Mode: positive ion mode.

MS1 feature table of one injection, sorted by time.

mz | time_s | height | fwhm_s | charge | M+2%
775.530 | 1050 | 5.3e1 | 4 | - | -
859.604 | 1050 | 4.2e1 | 3 | - | -
714.474 | 1050 | 3.3e1 | 4 | - | -
229.139 | 1050 | 3.1e1 | 12 | - | -
863.600 | 1050 | 2.8e1 | 2 | - | -
673.430 | 1050 | 6.9e1 | 5 | - | -
633.396 | 1050 | 6.2e1 | 5 | - | -
713.460 | 1050 | 4.2e1 | 3 | - | -
505.347 | 1050 | 2.8e1 | 10 | - | -
788.472 | 1051 | 9.1e1 | 7 | 1 | -
828.509 | 1051 | 5.9e1 | 5 | 1 | -
142.096 | 1051 | 3.6e1 | 13 | - | -
707.387 | 1051 | 3.4e1 | 5 | - | -
771.466 | 1051 | 6.5e1 | 4 | 1 | -
234.964 | 1051 | 4.2e1 | 11 | - | -
640.523 | 1051 | 3.9e1 | 4 | - | -
507.362 | 1051 | 2.7e1 | 3 | - | -
929.552 | 1052 | 3.0e1 | 14 | - | -
234.960 | 1054 | 4.5e1 | 9 | - | -
236.964 | 1054 | 4.1e1 | 5 | - | -
956.617 | 1054 | 3.3e1 | 10 | - | -
975.535 | 1054 | 3.5e1 | 6 | - | -
929.573 | 1054 | 3.4e1 | 9 | - | -
182.187 | 1055 | 9.4e1 | 4 | 1 | -
848.490 | 1055 | 4.9e1 | 6 | - | -
130.158 | 1055 | 3.1e1 | 3 | - | -
190.958 | 1055 | 5.2e1 | 6 | - | -
848.502 | 1055 | 4.8e1 | 15 | - | -
105.955 | 1056 | 5.3e1 | 12 | - | -
888.530 | 1056 | 4.3e1 | 11 | 1 | -
391.281 | 1056 | 3.6e1 | 4 | - | -
111.091 | 1056 | 2.7e1 | 5 | - | -
614.480 | 1057 | 8.6e1 | 7 | - | -
849.495 | 1058 | 3.5e1 | 4 | 1 | -
489.343 | 1058 | 2.7e1 | 10 | - | -
606.285 | 1059 | 4.1e1 | 6 | - | -
608.297 | 1059 | 2.5e1 | 5 | - | -
849.512 | 1059 | 2.3e1 | 7 | - | -
102.090 | 1060 | 8.6e1 | 14 | - | -
782.414 | 1060 | 2.6e1 | 4 | - | -
124.086 | 1061 | 2.6e1 | 25 | - | -
742.388 | 1061 | 2.9e1 | 5 | - | -
190.960 | 1062 | 4.4e1 | 9 | - | -
822.456 | 1063 | 2.6e1 | 8 | - | -
570.509 | 1063 | 4.2e1 | 4 | - | -
888.529 | 1064 | 3.2e1 | 4 | - | -
827.392 | 1064 | 2.3e1 | 4 | - | -
570.499 | 1065 | 5.0e1 | 4 | - | -
391.283 | 1065 | 3.5e1 | 7 | - | -
236.961 | 1065 | 2.9e1 | 9 | - | -
832.249 | 1066 | 2.3e1 | 4 | - | -
170.095 | 1067 | 2.5e1 | 9 | - | -
797.520 | 1069 | 7.8e1 | 3 | - | -
488.257 | 1069 | 5.2e1 | 3 | - | -
473.732 | 1069 | 9.7e1 | 2 | - | -
755.554 | 1069 | 9.4e1 | 4 | - | -
337.151 | 1069 | 6.4e1 | 4 | - | -
484.229 | 1069 | 6.1e1 | 3 | - | -
113.016 | 1070 | 9.7e1 | 3 | - | -
281.860 | 1070 | 8.7e1 | 3 | - | -
102.507 | 1070 | 8.1e1 | 5 | - | -
100.753 | 1070 | 6.6e1 | 3 | - | -
299.880 | 1070 | 6.1e1 | 4 | - | -
161.971 | 1070 | 4.5e1 | 4 | - | -
153.961 | 1070 | 9.7e1 | 7 | - | -
102.509 | 1070 | 9.2e1 | 5 | - | -
105.960 | 1070 | 7.4e1 | 4 | - | -
258.884 | 1070 | 6.6e1 | 4 | - | -
496.243 | 1071 | 9.2e1 | 7 | - | -
109.969 | 1071 | 7.9e1 | 7 | - | -
149.935 | 1071 | 9.2e1 | 26 | - | -
112.968 | 1071 | 8.6e1 | 2 | - | -
238.895 | 1071 | 6.1e1 | 2 | - | -
296.868 | 1071 | 5.2e1 | 3 | - | -
127.969 | 1071 | 3.5e1 | 8 | - | -
165.986 | 1071 | 3.2e1 | 10 | - | -
200.972 | 1071 | 2.9e1 | 2 | - | -
195.993 | 1072 | 1.0e2 | 7 | - | -
341.889 | 1072 | 6.8e1 | 3 | - | -
269.890 | 1072 | 3.3e1 | 4 | - | -
188.426 | 1072 | 2.5e1 | 3 | - | -
149.989 | 1072 | 8.6e1 | 10 | - | -
124.960 | 1072 | 8.6e1 | 8 | - | -
266.884 | 1072 | 4.6e1 | 3 | - | -
165.983 | 1073 | 3.1e1 | 4 | - | -
201.975 | 1074 | 8.0e1 | 2 | - | -
160.953 | 1074 | 5.6e1 | 2 | - | -
279.856 | 1074 | 5.5e1 | 8 | - | -
112.521 | 1074 | 3.2e1 | 11 | - | -
277.857 | 1074 | 6.0e1 | 4 | - | -
149.023 | 1074 | 3.1e1 | 23 | - | -
262.873 | 1074 | 3.1e1 | 4 | - | -
110.955 | 1075 | 5.8e1 | 6 | - | -
245.855 | 1075 | 4.4e1 | 6 | - | -
291.878 | 1075 | 4.2e1 | 9 | - | -
105.957 | 1075 | 4.1e1 | 6 | - | -
177.054 | 1075 | 3.8e1 | 10 | - | -
400.783 | 1075 | 3.0e1 | 3 | - | -
241.883 | 1075 | 7.2e1 | 9 | - | -
146.982 | 1075 | 4.7e1 | 8 | - | -
140.996 | 1076 | 1.0e2 | 8 | - | -
158.004 | 1076 | 7.1e1 | 8 | - | -
122.965 | 1076 | 4.5e1 | 12 | - | -
226.892 | 1076 | 3.3e1 | 5 | - | -
217.863 | 1076 | 3.1e1 | 5 | - | -
398.772 | 1076 | 2.9e1 | 4 | - | -
114.223 | 1077 | 5.7e1 | 11 | - | -
131.974 | 1077 | 5.0e1 | 25 | - | -
225.887 | 1077 | 4.2e1 | 8 | - | -
114.278 | 1077 | 3.5e1 | 10 | - | -
464.706 | 1077 | 2.7e1 | 5 | - | -
475.677 | 1077 | 2.6e1 | 5 | - | -
248.860 | 1077 | 8.1e1 | 15 | - | -
306.888 | 1077 | 5.3e1 | 7 | - | -
250.857 | 1077 | 3.7e1 | 8 | - | -
110.017 | 1078 | 1.0e2 | 11 | - | -
285.896 | 1078 | 5.9e1 | 6 | - | -
260.884 | 1078 | 4.8e1 | 6 | - | -
477.680 | 1078 | 4.3e1 | 5 | - | -
366.788 | 1078 | 4.2e1 | 7 | - | -
180.984 | 1078 | 2.6e1 | 9 | - | -
106.907 | 1078 | 2.4e1 | 15 | - | -
363.782 | 1078 | 9.8e1 | 8 | - | -
147.935 | 1078 | 8.0e1 | 19 | - | -
270.874 | 1078 | 4.3e1 | 4 | - | -
263.866 | 1079 | 9.3e1 | 10 | - | -
264.869 | 1079 | 4.4e1 | 13 | - | -
361.787 | 1079 | 3.4e1 | 9 | - | -
296.869 | 1079 | 5.3e1 | 6 | - | -
250.860 | 1079 | 3.8e1 | 6 | - | -
384.831 | 1079 | 3.6e1 | 5 | - | -
100.959 | 1079 | 3.2e1 | 6 | - | -
341.805 | 1079 | 2.5e1 | 2 | - | -
153.962 | 1080 | 3.3e1 | 4 | - | -
530.662 | 1080 | 2.9e1 | 7 | - | -
299.873 | 1080 | 6.4e1 | 15 | - | -
275.877 | 1080 | 4.2e1 | 7 | - | -
365.780 | 1080 | 3.8e1 | 4 | - | -
599.606 | 1080 | 3.3e1 | 6 | - | -
116.964 | 1080 | 3.1e1 | 4 | - | -
411.755 | 1080 | 2.4e1 | 3 | - | -
318.793 | 1081 | 4.9e1 | 4 | - | -
476.692 | 1081 | 3.9e1 | 6 | - | -
241.877 | 1081 | 3.5e1 | 6 | - | -
709.545 | 1081 | 3.3e1 | 6 | - | -
618.600 | 1081 | 2.6e1 | 2 | - | -
421.773 | 1081 | 2.3e1 | 3 | - | -
478.683 | 1081 | 5.3e1 | 3 | - | -
480.692 | 1081 | 5.0e1 | 7 | - | -
598.620 | 1081 | 3.2e1 | 4 | - | -
547.661 | 1081 | 3.2e1 | 5 | - | -
519.676 | 1081 | 2.6e1 | 2 | - | -
655.571 | 1081 | 2.4e1 | 3 | - | -
136.460 | 1082 | 4.2e1 | 11 | - | -
174.955 | 1082 | 3.0e1 | 6 | - | -
616.579 | 1082 | 2.7e1 | 6 | - | -
140.995 | 1082 | 8.9e1 | 14 | - | -
408.779 | 1082 | 8.0e1 | 16 | - | -
154.999 | 1082 | 4.9e1 | 6 | - | -
713.536 | 1082 | 2.7e1 | 5 | - | -
667.554 | 1082 | 2.6e1 | 4 | - | -
277.857 | 1083 | 5.1e1 | 8 | - | -
453.768 | 1083 | 4.4e1 | 7 | - | -
518.672 | 1083 | 3.7e1 | 5 | - | -
544.651 | 1083 | 3.6e1 | 5 | - | -
485.714 | 1083 | 3.6e1 | 6 | - | -
750.525 | 1083 | 2.8e1 | 4 | - | -
422.770 | 1083 | 2.6e1 | 4 | - | -
606.621 | 1083 | 2.5e1 | 6 | - | -
790.474 | 1083 | 2.4e1 | 5 | - | -
301.851 | 1083 | 6.5e1 | 3 | - | -
437.754 | 1083 | 3.8e1 | 7 | - | -
657.573 | 1083 | 3.1e1 | 5 | - | -
632.584 | 1083 | 3.1e1 | 4 | - | -
714.513 | 1083 | 2.9e1 | 4 | - | -
635.587 | 1083 | 2.8e1 | 11 | - | -
791.474 | 1083 | 2.5e1 | 3 | - | -
160.966 | 1083 | 2.5e1 | 7 | - | -
401.746 | 1084 | 7.8e1 | 3 | - | -
244.864 | 1084 | 7.1e1 | 7 | - | -
402.748 | 1084 | 6.3e1 | 4 | - | -
479.690 | 1084 | 4.7e1 | 11 | - | -
501.670 | 1084 | 4.2e1 | 2 | - | -
692.557 | 1084 | 3.2e1 | 4 | - | -
603.623 | 1084 | 3.1e1 | 4 | - | -
664.562 | 1084 | 3.1e1 | 4 | - | -
676.568 | 1084 | 2.6e1 | 7 | - | -
294.869 | 1084 | 5.3e1 | 7 | - | -
117.934 | 1084 | 3.4e1 | 4 | - | -
680.556 | 1084 | 3.2e1 | 9 | - | -
437.746 | 1084 | 2.9e1 | 5 | - | -
682.545 | 1084 | 2.8e1 | 3 | - | -
565.628 | 1084 | 2.7e1 | 5 | - | -
738.529 | 1084 | 2.5e1 | 4 | - | -
177.053 | 1084 | 2.4e1 | 4 | - | -
477.679 | 1085 | 3.9e1 | 7 | - | -
516.674 | 1085 | 3.5e1 | 12 | - | -
661.548 | 1085 | 2.8e1 | 7 | - | -
297.872 | 1085 | 6.8e1 | 13 | - | -
289.884 | 1085 | 6.5e1 | 15 | - | -
